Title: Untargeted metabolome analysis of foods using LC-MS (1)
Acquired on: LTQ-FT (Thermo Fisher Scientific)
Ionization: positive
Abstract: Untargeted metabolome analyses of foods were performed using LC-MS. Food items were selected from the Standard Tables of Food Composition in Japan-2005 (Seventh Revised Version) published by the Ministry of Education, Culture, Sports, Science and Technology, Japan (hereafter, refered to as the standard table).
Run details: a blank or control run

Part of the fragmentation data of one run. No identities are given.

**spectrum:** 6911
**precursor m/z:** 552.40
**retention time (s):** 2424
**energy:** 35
m/z|Abund
535.18|100
516.28|46
534.18|33
438.89|23
476.49|17
154.28|10
$$$$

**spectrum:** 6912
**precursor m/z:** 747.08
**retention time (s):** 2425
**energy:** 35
m/z|Abund
705.79|100
$$$$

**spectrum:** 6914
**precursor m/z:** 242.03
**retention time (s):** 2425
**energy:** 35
m/z|Abund
200.86|100
218.99|28
113.90|15
94.43|8
224.34|7
$$$$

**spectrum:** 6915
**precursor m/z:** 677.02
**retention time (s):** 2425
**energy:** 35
m/z|Abund
521.39|100
659.20|49
$$$$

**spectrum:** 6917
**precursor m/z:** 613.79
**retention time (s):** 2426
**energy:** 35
m/z|Abund
355.67|100
418.92|98
499.67|82
595.05|38
548.76|32
569.37|30
575.05|30
515.17|22
368.95|21
$$$$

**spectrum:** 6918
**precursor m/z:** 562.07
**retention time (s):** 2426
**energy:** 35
m/z|Abund
556.31|100
486.17|50
$$$$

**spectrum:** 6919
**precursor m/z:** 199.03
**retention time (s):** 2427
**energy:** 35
m/z|Abund
157.91|100
140.97|82
181.03|79
139.93|46
114.00|34
71.92|32
190.07|30
71.20|23
178.26|21
73.89|18
68.88|18
96.86|15
135.02|15
127.94|13
156.79|10
109.09|10
111.15|10
81.97|9
$$$$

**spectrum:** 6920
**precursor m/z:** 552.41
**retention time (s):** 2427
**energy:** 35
m/z|Abund
455.94|100
508.09|38
492.73|29
328.22|19
489.95|16
$$$$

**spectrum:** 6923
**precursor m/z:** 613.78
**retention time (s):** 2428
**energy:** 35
m/z|Abund
567.01|100
451.36|63
326.12|56
583.65|44
187.32|31
613.49|28
309.44|25
551.09|24
467.42|20
566.25|17
415.20|15
$$$$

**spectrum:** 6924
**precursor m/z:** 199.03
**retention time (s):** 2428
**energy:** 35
m/z|Abund
157.89|100
121.05|73
97.15|49
181.16|49
81.00|29
128.01|28
110.98|22
82.94|19
85.92|14
163.21|12
184.13|12
124.12|11
100.00|11
117.05|10
182.41|9
107.07|6
131.33|5
180.30|5
$$$$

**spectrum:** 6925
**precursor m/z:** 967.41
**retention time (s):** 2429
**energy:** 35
m/z|Abund
929.93|100
967.33|53
$$$$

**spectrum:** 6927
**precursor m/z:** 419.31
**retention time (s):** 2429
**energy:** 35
m/z|Abund
389.17|100
338.61|94
274.57|61
370.33|54
404.54|51
126.67|50
148.93|30
224.99|29
391.57|26
395.58|22
207.84|18
$$$$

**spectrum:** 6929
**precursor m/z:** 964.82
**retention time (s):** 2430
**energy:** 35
m/z|Abund
954.49|100
$$$$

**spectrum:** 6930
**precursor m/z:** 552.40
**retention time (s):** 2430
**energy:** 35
m/z|Abund
525.15|100
331.19|35
534.19|29
428.93|25
479.96|25
517.67|19
329.12|5
$$$$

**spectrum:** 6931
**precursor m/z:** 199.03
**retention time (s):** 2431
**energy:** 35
m/z|Abund
157.97|100
180.99|48
120.88|41
128.03|35
83.11|19
110.99|18
97.12|18
115.10|15
107.08|11
142.20|11
138.26|10
116.83|9
135.25|9
92.90|7
112.17|7
80.98|7
114.01|7
113.09|5
$$$$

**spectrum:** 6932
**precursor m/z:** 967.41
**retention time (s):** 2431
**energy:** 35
m/z|Abund
426.82|100
367.80|27
$$$$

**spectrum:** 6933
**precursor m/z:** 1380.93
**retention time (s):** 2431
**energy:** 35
m/z|Abund
986.61|100
620.20|89
$$$$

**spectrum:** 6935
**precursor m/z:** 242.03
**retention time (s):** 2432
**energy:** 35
m/z|Abund
200.78|100
205.36|5
223.11|3
122.96|3
172.22|3
183.01|3
218.52|2
$$$$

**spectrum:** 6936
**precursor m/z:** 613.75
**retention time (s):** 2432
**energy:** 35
m/z|Abund
604.89|100
279.47|67
593.87|62
595.79|57
276.38|35
579.06|29
478.77|22
538.03|19
490.73|10
$$$$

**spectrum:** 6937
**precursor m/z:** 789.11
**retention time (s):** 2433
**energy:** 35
m/z|Abund
771.18|100
$$$$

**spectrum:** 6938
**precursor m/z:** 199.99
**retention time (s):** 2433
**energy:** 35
m/z|Abund
158.89|100
111.95|3
182.04|3
164.26|3
130.18|2
$$$$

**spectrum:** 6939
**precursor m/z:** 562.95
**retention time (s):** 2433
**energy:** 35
m/z|Abund
545.14|100
505.29|57
526.16|54
517.11|45
516.34|34
467.13|24
527.13|20
466.52|13
545.86|13
$$$$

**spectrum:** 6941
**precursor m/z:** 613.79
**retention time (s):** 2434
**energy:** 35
m/z|Abund
577.18|100
557.90|63
605.95|45
604.53|37
549.10|27
$$$$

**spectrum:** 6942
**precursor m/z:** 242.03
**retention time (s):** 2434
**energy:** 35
m/z|Abund
224.24|100
200.92|100
205.55|57
$$$$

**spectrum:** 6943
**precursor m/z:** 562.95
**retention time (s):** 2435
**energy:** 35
m/z|Abund
522.70|100
544.52|93
485.06|86
519.65|64
499.14|61
528.85|47
268.46|45
455.37|39
476.93|33
545.61|31
525.22|26
557.56|24
520.42|22
362.55|15
527.17|11
$$$$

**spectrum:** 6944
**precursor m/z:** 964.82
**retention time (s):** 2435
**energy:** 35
m/z|Abund
943.50|100
535.19|62
409.67|19
$$$$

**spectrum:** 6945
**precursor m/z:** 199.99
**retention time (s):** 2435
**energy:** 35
m/z|Abund
158.79|100
84.16|8
82.02|7
98.10|7
129.35|6
182.13|5
86.98|5
96.80|5
163.88|5
190.92|5
72.21|4
72.92|4
172.17|4
112.14|2
$$$$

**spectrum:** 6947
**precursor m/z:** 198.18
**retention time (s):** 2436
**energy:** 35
m/z|Abund
83.02|100
96.97|74
94.91|66
106.97|59
110.93|58
180.25|51
121.03|49
81.05|38
92.99|36
128.10|36
156.11|29
85.90|23
139.11|19
105.10|15
99.95|14
174.95|14
181.47|13
95.87|12
$$$$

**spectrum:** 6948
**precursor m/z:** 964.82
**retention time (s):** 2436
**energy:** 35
m/z|Abund
946.66|100
908.74|93
947.89|69
$$$$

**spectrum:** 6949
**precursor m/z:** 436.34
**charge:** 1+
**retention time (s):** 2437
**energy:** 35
m/z|Abund
391.04|100
419.14|6
417.96|5
259.74|4
395.10|4
393.04|3
421.13|3
396.28|3
373.09|2
148.96|2
$$$$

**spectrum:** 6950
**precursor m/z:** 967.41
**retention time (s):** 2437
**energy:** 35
m/z|Abund
561.45|100
932.30|89
958.69|77
$$$$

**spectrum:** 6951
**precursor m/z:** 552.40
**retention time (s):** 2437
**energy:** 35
m/z|Abund
534.70|100
532.31|57
510.63|39
541.72|25
535.78|15
490.86|13
507.80|10
238.94|8
509.18|7
322.57|6
$$$$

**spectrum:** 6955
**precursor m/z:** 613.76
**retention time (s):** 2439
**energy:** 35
m/z|Abund
590.00|100
595.61|86
$$$$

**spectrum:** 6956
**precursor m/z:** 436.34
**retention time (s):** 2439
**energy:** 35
m/z|Abund
390.87|100
396.09|33
187.00|32
419.15|30
423.02|25
278.78|21
392.06|12
257.30|12
281.05|9
$$$$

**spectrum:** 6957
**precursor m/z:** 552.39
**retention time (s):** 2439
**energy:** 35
m/z|Abund
511.27|100
493.06|77
507.05|44
536.61|43
506.08|38
490.10|32
515.92|29
360.09|17
279.35|17
440.10|16
482.56|15
312.79|14
535.40|9
$$$$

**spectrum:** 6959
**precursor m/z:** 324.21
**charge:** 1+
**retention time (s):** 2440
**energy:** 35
m/z|Abund
268.14|100
212.18|3
$$$$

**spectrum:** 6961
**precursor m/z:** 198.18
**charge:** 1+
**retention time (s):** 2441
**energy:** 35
m/z|Abund
114.12|100
96.82|93
107.02|86
83.00|68
156.91|62
198.00|62
93.07|59
111.02|50
68.98|50
95.14|46
71.20|46
151.89|43
180.15|37
121.14|35
99.95|31
138.25|29
96.09|27
109.11|21
$$$$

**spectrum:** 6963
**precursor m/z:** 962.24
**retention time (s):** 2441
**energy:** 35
m/z|Abund
939.63|100
698.41|54
872.07|54
875.99|52
894.85|32
$$$$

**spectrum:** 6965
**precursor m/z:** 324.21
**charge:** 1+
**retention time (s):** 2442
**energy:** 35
m/z|Abund
268.26|100
$$$$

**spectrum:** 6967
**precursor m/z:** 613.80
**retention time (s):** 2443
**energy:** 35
m/z|Abund
517.64|100
316.31|44
586.07|32
596.26|17
290.75|15
$$$$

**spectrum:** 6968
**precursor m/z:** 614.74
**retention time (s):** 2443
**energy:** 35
m/z|Abund
614.70|100
596.86|88
569.18|49
589.04|41
595.20|33
280.51|28
597.49|26
540.20|21
577.90|19
579.74|15
$$$$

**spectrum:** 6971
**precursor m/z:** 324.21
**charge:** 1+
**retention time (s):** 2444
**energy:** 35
m/z|Abund
268.15|100
$$$$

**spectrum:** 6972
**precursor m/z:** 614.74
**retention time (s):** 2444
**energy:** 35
m/z|Abund
531.05|100
605.45|88
596.55|78
588.93|71
525.37|53
557.11|48
614.82|43
568.52|42
201.11|40
545.89|39
454.11|39
538.86|37
537.67|37
560.48|32
494.21|31
405.85|29
489.20|26
595.95|24
$$$$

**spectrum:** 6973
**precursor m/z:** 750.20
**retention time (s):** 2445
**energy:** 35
m/z|Abund
732.86|100
728.20|64
740.06|23
627.91|22
378.29|18
$$$$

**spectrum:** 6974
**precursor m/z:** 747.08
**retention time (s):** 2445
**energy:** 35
m/z|Abund
728.61|100
730.03|70
635.41|21
$$$$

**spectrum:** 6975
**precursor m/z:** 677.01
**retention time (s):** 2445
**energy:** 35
m/z|Abund
334.33|100
$$$$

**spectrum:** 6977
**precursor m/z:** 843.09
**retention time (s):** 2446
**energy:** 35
m/z|Abund
822.92|100
277.34|86
763.37|67
452.91|64
$$$$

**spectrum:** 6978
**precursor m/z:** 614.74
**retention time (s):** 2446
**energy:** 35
m/z|Abund
586.51|100
594.26|76
555.08|34
578.50|28
606.45|20
$$$$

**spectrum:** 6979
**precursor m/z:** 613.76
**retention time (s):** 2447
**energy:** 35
m/z|Abund
596.19|100
567.20|50
410.83|40
537.93|35
569.00|30
508.40|23
592.10|17
509.43|9
$$$$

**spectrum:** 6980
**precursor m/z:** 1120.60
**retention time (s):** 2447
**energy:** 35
m/z|Abund
698.83|100
646.07|95
974.64|65
923.87|35
$$$$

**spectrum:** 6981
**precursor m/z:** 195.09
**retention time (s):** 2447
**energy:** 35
m/z|Abund
138.03|100
153.43|30
133.01|15
176.99|13
154.10|9
174.62|6
89.09|6
151.10|6
112.94|4
152.08|3
$$$$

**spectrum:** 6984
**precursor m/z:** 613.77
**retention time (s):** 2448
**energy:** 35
m/z|Abund
501.28|100
594.82|73
551.99|55
$$$$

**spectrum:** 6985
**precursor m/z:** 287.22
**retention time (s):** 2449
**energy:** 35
m/z|Abund
269.24|100
222.77|21
245.71|18
225.01|14
214.12|5
$$$$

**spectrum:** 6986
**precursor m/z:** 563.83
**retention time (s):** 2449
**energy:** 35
m/z|Abund
533.08|100
371.37|33
540.99|27
$$$$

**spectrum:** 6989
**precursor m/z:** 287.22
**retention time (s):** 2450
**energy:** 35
m/z|Abund
269.16|100
241.19|44
196.15|17
198.94|16
242.25|15
223.08|14
$$$$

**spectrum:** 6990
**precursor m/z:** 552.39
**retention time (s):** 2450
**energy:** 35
m/z|Abund
535.03|100
520.05|69
528.23|64
456.10|36
313.34|27
356.17|25
535.80|22
516.14|20
486.37|16
505.94|16
552.08|14
255.49|11
492.31|11
487.95|11
543.47|7
530.74|6
$$$$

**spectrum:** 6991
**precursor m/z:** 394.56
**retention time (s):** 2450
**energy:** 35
m/z|Abund
313.01|100
376.01|93
359.55|29
377.43|23
343.40|19
351.63|18
327.20|12
229.11|8
$$$$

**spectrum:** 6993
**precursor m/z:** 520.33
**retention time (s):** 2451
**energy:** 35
m/z|Abund
503.17|100
490.32|18
464.56|17
329.37|14
397.44|10
503.89|8
177.11|8
$$$$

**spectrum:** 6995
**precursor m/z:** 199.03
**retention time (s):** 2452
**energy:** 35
m/z|Abund
157.94|100
181.08|67
83.09|33
110.94|25
162.79|23
96.98|20
156.99|19
80.88|18
124.81|17
94.96|16
78.88|15
93.13|15
100.11|13
100.86|10
84.82|10
138.91|10
96.30|10
107.88|10
$$$$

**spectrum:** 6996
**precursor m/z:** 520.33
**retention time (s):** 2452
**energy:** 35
m/z|Abund
503.26|100
411.98|16
309.51|6
415.10|5
397.17|4
485.55|4
$$$$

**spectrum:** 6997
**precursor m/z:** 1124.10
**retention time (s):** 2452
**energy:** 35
m/z|Abund
990.19|100
880.26|91
992.24|54
718.08|39
$$$$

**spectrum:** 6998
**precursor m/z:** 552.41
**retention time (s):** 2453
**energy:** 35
m/z|Abund
535.19|100
$$$$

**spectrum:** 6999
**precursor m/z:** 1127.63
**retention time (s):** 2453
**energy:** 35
m/z|Abund
1112.55|100
1122.90|77
$$$$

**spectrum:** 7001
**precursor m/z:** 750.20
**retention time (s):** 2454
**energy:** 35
m/z|Abund
685.96|100
731.26|59
653.68|54
619.52|48
749.93|27
735.66|21
321.83|14
$$$$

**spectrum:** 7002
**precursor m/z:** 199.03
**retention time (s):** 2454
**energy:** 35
m/z|Abund
181.06|100
157.86|64
111.15|59
85.93|28
81.26|25
82.85|25
95.13|24
169.12|24
84.17|23
106.79|20
110.22|17
96.95|16
61.04|11
129.00|9
$$$$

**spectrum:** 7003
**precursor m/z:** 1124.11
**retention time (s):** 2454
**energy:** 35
m/z|Abund
891.06|100
992.06|39
962.77|30
1105.83|23
1002.81|20
779.30|17
$$$$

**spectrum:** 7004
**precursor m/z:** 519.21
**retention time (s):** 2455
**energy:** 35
m/z|Abund
300.31|100
519.07|84
371.34|69
316.13|65
472.82|41
388.07|34
501.25|34
483.19|28
$$$$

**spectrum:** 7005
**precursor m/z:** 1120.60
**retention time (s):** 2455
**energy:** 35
m/z|Abund
458.03|100
666.06|59
917.10|35
$$$$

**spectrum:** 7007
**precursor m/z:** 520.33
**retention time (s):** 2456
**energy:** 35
m/z|Abund
503.31|100
485.12|6
393.68|6
281.12|5
415.44|2
$$$$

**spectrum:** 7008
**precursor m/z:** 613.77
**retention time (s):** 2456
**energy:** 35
m/z|Abund
577.10|100
396.96|94
555.50|68
357.04|57
$$$$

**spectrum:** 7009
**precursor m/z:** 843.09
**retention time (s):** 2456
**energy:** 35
m/z|Abund
821.03|100
807.39|64
796.68|26
824.74|23
835.20|15
$$$$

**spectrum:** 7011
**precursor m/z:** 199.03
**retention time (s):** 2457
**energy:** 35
m/z|Abund
157.86|100
181.19|84
97.06|72
82.99|62
68.72|37
121.00|36
107.03|26
94.93|21
100.03|21
81.00|20
127.97|20
110.45|19
123.04|18
111.08|17
92.88|17
163.24|16
142.53|15
79.00|15
$$$$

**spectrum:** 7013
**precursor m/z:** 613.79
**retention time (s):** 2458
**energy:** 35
m/z|Abund
567.13|100
276.54|62
373.55|51
$$$$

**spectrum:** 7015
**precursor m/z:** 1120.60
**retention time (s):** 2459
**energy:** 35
m/z|Abund
380.89|100
1120.79|95
1111.27|84
961.64|72
368.08|56
$$$$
